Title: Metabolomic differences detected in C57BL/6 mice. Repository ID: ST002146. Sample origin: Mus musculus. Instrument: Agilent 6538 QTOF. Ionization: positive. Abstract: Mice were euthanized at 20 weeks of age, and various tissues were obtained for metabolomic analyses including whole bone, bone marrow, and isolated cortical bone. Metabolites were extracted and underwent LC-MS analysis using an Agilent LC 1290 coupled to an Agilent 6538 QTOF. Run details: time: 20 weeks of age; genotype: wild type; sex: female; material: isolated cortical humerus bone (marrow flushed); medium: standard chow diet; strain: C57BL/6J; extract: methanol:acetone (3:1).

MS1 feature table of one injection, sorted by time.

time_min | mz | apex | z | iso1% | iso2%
23.21 | 558.852 | 3.8e3 | - | - | -
23.21 | 938.772 | 3.4e3 | 1 | 40 | -
23.21 | 761.820 | 2.5e3 | - | - | -
23.21 | 557.866 | 2.3e3 | - | - | -
23.21 | 709.810 | 2.2e3 | - | - | -
23.21 | 820.772 | 2.1e3 | - | - | -
23.21 | 1158.703 | 2.1e3 | - | - | -
23.21 | 116.106 | 2.1e3 | - | - | -
23.21 | 355.279 | 1.8e3 | - | - | -
23.21 | 369.258 | 1.6e3 | - | - | -
23.21 | 1132.694 | 1.5e3 | - | - | -
23.21 | 1118.738 | 1.4e3 | - | - | -
23.21 | 240.224 | 1.4e3 | - | - | -
23.23 | 694.824 | 4.7e3 | - | - | -
23.23 | 786.826 | 2.8e3 | - | - | -
23.23 | 734.812 | 2.8e3 | - | - | -
23.23 | 1158.712 | 2.2e3 | - | - | -
23.23 | 163.125 | 2.1e3 | - | - | -
23.23 | 1184.719 | 1.6e3 | - | - | -
23.25 | 447.901 | 3.2e3 | - | - | -
23.25 | 1090.717 | 2.3e3 | - | - | -
23.25 | 1346.689 | 1.6e3 | - | - | -
23.25 | 914.803 | 1.6e3 | - | - | -
23.25 | 935.792 | 1.5e3 | - | - | -
23.27 | 228.949 | 2.6e3 | - | - | -
23.27 | 551.346 | 1.4e3 | - | - | -
23.30 | 980.756 | 1.8e3 | - | - | -
23.30 | 286.900 | 1.7e3 | - | - | -
23.30 | 998.764 | 1.6e3 | 1 | 53 | -
23.30 | 113.105 | 1.6e3 | - | - | -
23.30 | 609.871 | 1.5e3 | - | - | -
23.32 | 422.875 | 4.6e3 | - | - | -
23.32 | 490.861 | 3.2e3 | - | - | -
23.32 | 954.744 | 2.9e3 | - | - | -
23.32 | 295.087 | 2.7e3 | - | - | -
23.32 | 792.758 | 1.6e3 | - | - | -
23.34 | 162.992 | 4.7e3 | - | - | -
23.34 | 1116.735 | 1.7e3 | - | - | -
23.34 | 746.881 | 1.6e3 | - | - | -
23.34 | 383.269 | 1.5e3 | - | - | -
23.34 | 311.002 | 1.5e3 | - | - | -
23.34 | 184.108 | 1.4e3 | - | - | -
23.34 | 926.800 | 1.4e3 | - | - | -
23.36 | 175.030 | 3.2e3 | - | - | -
23.36 | 829.814 | 2.1e3 | - | - | -
23.36 | 950.836 | 1.8e3 | - | - | -
23.36 | 446.893 | 1.5e3 | - | - | -
23.36 | 306.158 | 1.4e3 | - | - | -
23.39 | 354.886 | 3.2e3 | - | - | -
23.39 | 116.106 | 2.5e3 | - | - | -
23.39 | 231.058 | 1.8e3 | - | - | -
23.39 | 412.851 | 1.6e3 | - | - | -
23.41 | 965.782 | 2.2e3 | - | - | -
23.41 | 1331.724 | 1.5e3 | - | - | -
23.41 | 1362.666 | 1.5e3 | - | - | -
23.43 | 540.887 | 8.8e3 | - | - | -
23.43 | 139.100 | 7.0e3 | - | - | -
23.43 | 126.969 | 1.9e3 | - | - | -
23.46 | 231.053 | 2.4e3 | - | - | -
23.46 | 394.883 | 2.1e3 | - | - | -
23.46 | 609.879 | 1.5e3 | - | - | -
23.46 | 199.125 | 1.4e3 | - | - | -
23.46 | 668.862 | 1.4e3 | - | - | -
23.48 | 1226.695 | 1.9e3 | - | - | -
23.48 | 369.258 | 1.8e3 | - | - | -
23.48 | 693.834 | 1.8e3 | - | - | -
23.48 | 939.784 | 1.6e3 | - | - | -
23.48 | 541.882 | 1.6e3 | - | - | -
23.48 | 174.143 | 1.5e3 | - | - | -
23.48 | 1228.695 | 1.4e3 | - | - | -
23.50 | 1210.718 | 2.2e3 | - | - | -
23.50 | 862.790 | 1.7e3 | - | - | -
23.50 | 930.778 | 1.6e3 | - | - | -
23.50 | 341.260 | 1.5e3 | - | - | -
23.52 | 626.838 | 3.9e3 | - | - | -
23.52 | 804.838 | 2.4e3 | - | - | -
23.52 | 1144.763 | 2.0e3 | - | - | -
23.52 | 734.821 | 1.9e3 | - | - | -
23.52 | 609.871 | 1.8e3 | - | - | -
23.52 | 616.804 | 1.6e3 | - | - | -
23.52 | 881.823 | 1.4e3 | - | - | -
23.52 | 158.092 | 1.4e3 | - | - | -
23.55 | 295.147 | 3.0e3 | - | - | -
23.55 | 310.303 | 1.8e3 | - | - | -
23.55 | 650.852 | 1.5e3 | - | - | -
23.55 | 794.806 | 1.5e3 | - | - | -
23.55 | 189.134 | 1.4e3 | - | - | -
23.57 | 104.958 | 4.8e3 | - | - | -
23.57 | 1142.732 | 2.8e3 | - | - | -
23.57 | 295.087 | 2.5e3 | - | - | -
23.57 | 1076.770 | 1.9e3 | - | - | -
23.57 | 820.772 | 1.7e3 | - | - | -
23.57 | 1262.730 | 1.5e3 | - | - | -
23.57 | 1315.738 | 1.4e3 | - | - | -
23.59 | 762.809 | 4.7e3 | - | - | -
23.59 | 245.095 | 3.8e3 | - | - | -
23.59 | 898.785 | 3.4e3 | - | - | -
23.59 | 635.874 | 3.2e3 | - | - | -
23.59 | 228.954 | 2.8e3 | - | - | -
23.59 | 786.826 | 2.5e3 | - | - | -
23.59 | 582.865 | 1.4e3 | - | - | -
23.59 | 1389.682 | 1.4e3 | - | - | -
23.59 | 446.886 | 1.3e3 | - | - | -
23.61 | 804.829 | 2.4e3 | - | - | -
23.61 | 969.789 | 1.9e3 | - | - | -
23.61 | 1024.730 | 1.8e3 | - | - | -
23.61 | 413.261 | 1.8e3 | - | - | -
23.61 | 1117.735 | 1.7e3 | - | - | -
23.61 | 746.881 | 1.7e3 | - | - | -
23.61 | 1018.817 | 1.5e3 | - | - | -
23.64 | 269.985 | 2.1e3 | - | - | -
23.64 | 213.139 | 2.0e3 | - | - | -
23.64 | 1238.719 | 2.0e3 | - | - | -
23.64 | 814.864 | 1.8e3 | - | - | -
23.64 | 1092.716 | 1.6e3 | - | - | -
23.64 | 252.965 | 1.5e3 | - | - | -
23.66 | 540.878 | 1.0e4 | - | - | -
23.66 | 1034.759 | 3.0e3 | - | - | -
23.66 | 298.022 | 2.5e3 | - | - | -
23.66 | 1058.771 | 2.4e3 | - | - | -
23.66 | 161.101 | 2.3e3 | - | - | -
23.66 | 410.854 | 1.9e3 | - | - | -
23.66 | 165.139 | 1.7e3 | - | - | -
23.66 | 1508.666 | 1.5e3 | - | - | -
23.66 | 927.807 | 1.4e3 | - | - | -
23.66 | 799.814 | 1.4e3 | - | - | -
23.66 | 1180.769 | 1.4e3 | - | - | -
23.66 | 636.874 | 1.3e3 | - | - | -
23.68 | 828.802 | 9.8e3 | - | - | -
23.68 | 896.784 | 8.4e3 | - | - | -
23.68 | 404.912 | 7.2e3 | - | - | -
23.68 | 1236.719 | 3.9e3 | - | - | -
23.68 | 651.855 | 2.7e3 | - | - | -
23.68 | 116.102 | 2.3e3 | - | - | -
23.68 | 159.965 | 2.1e3 | - | - | -
23.68 | 291.116 | 2.1e3 | - | - | -
23.68 | 693.843 | 1.9e3 | - | - | -
23.68 | 935.796 | 1.7e3 | - | - | -
23.68 | 1118.757 | 1.6e3 | - | - | -
23.68 | 1356.726 | 1.6e3 | - | - | -
23.71 | 1152.763 | 2.9e3 | - | - | -
23.71 | 126.089 | 2.5e3 | - | - | -
23.71 | 1170.731 | 2.2e3 | - | - | -
23.71 | 734.802 | 2.0e3 | - | - | -
23.71 | 528.902 | 1.7e3 | - | - | -
23.71 | 432.911 | 1.6e3 | - | - | -
23.71 | 1262.731 | 1.6e3 | - | - | -
23.71 | 324.322 | 1.5e3 | - | - | -
23.71 | 1134.731 | 1.4e3 | - | - | -
23.73 | 676.854 | 9.8e3 | - | - | -
23.73 | 744.839 | 8.7e3 | 1 | 17 | -
23.73 | 830.796 | 3.7e3 | - | - | -
23.73 | 1278.706 | 1.7e3 | - | - | -
23.73 | 1212.748 | 1.6e3 | - | - | -
23.73 | 462.870 | 1.6e3 | - | - | -
23.75 | 245.133 | 3.1e3 | - | - | -
23.75 | 872.816 | 2.8e3 | - | - | -
23.75 | 718.835 | 2.3e3 | - | - | -
23.75 | 825.831 | 2.0e3 | - | - | -
23.75 | 969.796 | 1.8e3 | 1 | 80 | -
23.75 | 165.135 | 1.8e3 | - | - | -
23.75 | 1374.686 | 1.7e3 | - | - | -
23.77 | 1168.734 | 4.5e3 | 1 | 37 | -
23.77 | 1382.720 | 3.4e3 | - | - | -
23.77 | 1074.746 | 3.0e3 | 1 | 44 | -
23.77 | 1450.707 | 2.6e3 | - | - | -
23.77 | 273.160 | 2.4e3 | - | - | -
23.77 | 1111.777 | 2.3e3 | - | - | -
23.77 | 1144.758 | 2.3e3 | - | - | -
23.77 | 1237.728 | 1.8e3 | - | - | -
23.77 | 1003.782 | 1.6e3 | - | - | -
23.77 | 1086.813 | 1.6e3 | - | - | -
23.77 | 568.886 | 1.6e3 | - | - | -
23.77 | 976.804 | 1.6e3 | - | - | -
23.77 | 1092.755 | 1.5e3 | - | - | -
23.77 | 839.326 | 1.3e3 | - | - | -
23.80 | 964.773 | 7.4e3 | - | - | -
23.80 | 812.830 | 5.1e3 | - | - | -
23.80 | 990.786 | 3.4e3 | - | - | -
23.80 | 833.816 | 1.8e3 | - | - | -
23.80 | 399.305 | 1.6e3 | - | - | -
23.80 | 1518.692 | 1.6e3 | - | - | -
23.80 | 881.825 | 1.4e3 | - | - | -
23.82 | 948.803 | 4.9e3 | - | - | -
23.82 | 1126.761 | 2.7e3 | - | - | -
23.82 | 354.886 | 2.6e3 | - | - | -
23.82 | 666.831 | 2.2e3 | - | - | -
23.82 | 736.849 | 1.9e3 | - | - | -
23.82 | 1194.745 | 1.9e3 | - | - | -
23.82 | 814.874 | 1.6e3 | - | - | -
23.82 | 1105.763 | 1.5e3 | - | - | -
23.84 | 1032.761 | 6.1e3 | 1 | 37 | -
23.84 | 1100.747 | 5.8e3 | - | - | -
23.84 | 1314.733 | 4.3e3 | - | - | -
23.84 | 966.772 | 3.6e3 | - | - | -
23.84 | 1084.777 | 3.5e3 | - | - | -
23.84 | 282.277 | 3.1e3 | - | - | -
23.84 | 354.892 | 2.9e3 | - | - | -
23.84 | 268.257 | 2.8e3 | - | - | -
23.84 | 734.812 | 2.3e3 | - | - | -
